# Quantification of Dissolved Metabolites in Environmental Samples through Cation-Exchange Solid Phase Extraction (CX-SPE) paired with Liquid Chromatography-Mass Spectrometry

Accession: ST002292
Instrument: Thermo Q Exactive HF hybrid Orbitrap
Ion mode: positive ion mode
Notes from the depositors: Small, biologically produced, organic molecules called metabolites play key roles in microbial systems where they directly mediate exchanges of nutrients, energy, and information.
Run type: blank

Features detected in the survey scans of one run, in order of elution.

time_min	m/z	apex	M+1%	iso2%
10.12	89.108	2.3e4	-	-
10.12	156.991	1.7e4	-	-
10.13	120.066	6.9e4	-	-
10.13	351.991	2.2e4	-	-
10.13	368.600	2.1e4	-	-
10.15	133.063	2.6e4	-	-
10.15	532.720	1.9e4	-	-
10.15	85.051	1.9e4	-	-
10.15	148.112	1.7e4	-	-
10.15	97.051	1.5e4	-	-
10.16	105.045	7.4e4	-	-
10.16	176.139	1.8e4	-	-
10.18	112.062	4.8e4	-	-
10.18	449.337	3.1e4	-	-
10.18	466.990	2.9e4	-	-
10.18	422.184	2.5e4	-	-
10.18	230.248	2.4e4	-	-
10.18	214.126	2.3e4	-	-
10.18	106.065	1.7e4	-	-
10.18	128.071	1.7e4	-	-
10.18	525.105	1.4e4	-	-
10.19	144.102	5.1e4	-	-
10.19	474.144	2.5e4	-	-
10.19	407.050	2.0e4	-	-
10.19	113.046	1.9e4	-	-
10.19	411.260	1.6e4	-	-
10.21	277.199	2.0e4	-	-
10.22	397.398	2.3e4	-	-
10.22	121.029	2.2e4	-	-
10.22	336.180	2.1e4	-	-
10.22	445.666	1.8e4	-	-
10.22	134.096	1.6e4	-	-
10.22	358.162	1.5e4	-	-
10.24	421.172	1.4e4	-	-
10.26	106.053	4.9e4	-	-
10.26	421.200	2.0e4	-	-
10.26	131.162	1.6e4	-	-
10.26	135.044	1.6e4	-	-
10.27	129.041	3.4e4	-	-
10.27	93.034	2.2e4	-	-
10.27	576.193	1.7e4	-	-
10.27	335.978	1.6e4	-	-
10.27	340.041	1.4e4	-	-
10.29	174.011	1.1e5	-	-
10.29	152.029	5.5e4	-	-
10.29	385.099	5.4e4	-	-
10.29	384.221	2.6e4	-	-
10.29	171.073	2.1e4	-	-
10.29	227.410	2.0e4	-	-
10.29	371.092	1.9e4	-	-
10.29	596.186	1.8e4	-	-
10.29	443.057	1.7e4	-	-
10.30	133.063	2.0e4	-	-
10.30	202.180	2.0e4	-	-
10.30	122.060	2.0e4	-	-
10.30	237.076	1.9e4	-	-
10.30	561.082	1.8e4	-	-
10.30	574.204	1.8e4	-	-
10.30	261.121	1.7e4	-	-
10.30	415.131	1.7e4	-	-
10.30	298.176	1.6e4	-	-
10.30	226.108	1.6e4	-	-
10.30	249.123	1.6e4	-	-
10.30	353.042	1.6e4	-	-
10.30	134.081	1.5e4	-	-
10.30	140.107	1.4e4	-	-
10.30	318.300	1.4e4	-	-
10.32	106.053	4.9e4	-	-
10.32	77.039	1.6e4	-	-
10.32	154.086	1.6e4	-	-
10.34	132.043	3.6e4	-	-
10.34	224.100	1.9e4	-	-
10.34	399.347	1.4e4	-	-
10.35	213.094	9.7e4	-	-
10.35	464.992	3.3e4	-	-
10.35	429.198	3.0e4	-	-
10.35	232.062	2.5e4	-	-
10.35	315.300	1.5e4	-	-
10.37	167.154	1.5e4	-	-
10.37	180.102	1.4e4	-	-
10.38	105.045	8.3e4	-	-
10.38	79.042	2.1e4	-	-
10.38	103.956	2.0e4	-	-
10.38	127.061	1.7e4	-	-
10.38	379.591	1.5e4	-	-
10.40	126.077	2.7e4	-	-
10.40	140.057	2.3e4	-	-
10.40	281.149	1.4e4	-	-
10.40	269.991	1.3e4	-	-
10.41	275.103	2.0e4	-	-
10.41	150.112	2.0e4	-	-
10.41	159.030	1.9e4	-	-
10.41	322.910	1.5e4	-	-
10.41	411.260	1.4e4	-	-
10.41	185.129	1.4e4	-	-
10.43	340.123	2.6e4	-	-
10.43	205.068	1.9e4	-	-
10.43	316.014	1.9e4	-	-
10.43	170.117	1.9e4	-	-
10.43	120.081	1.5e4	-	-
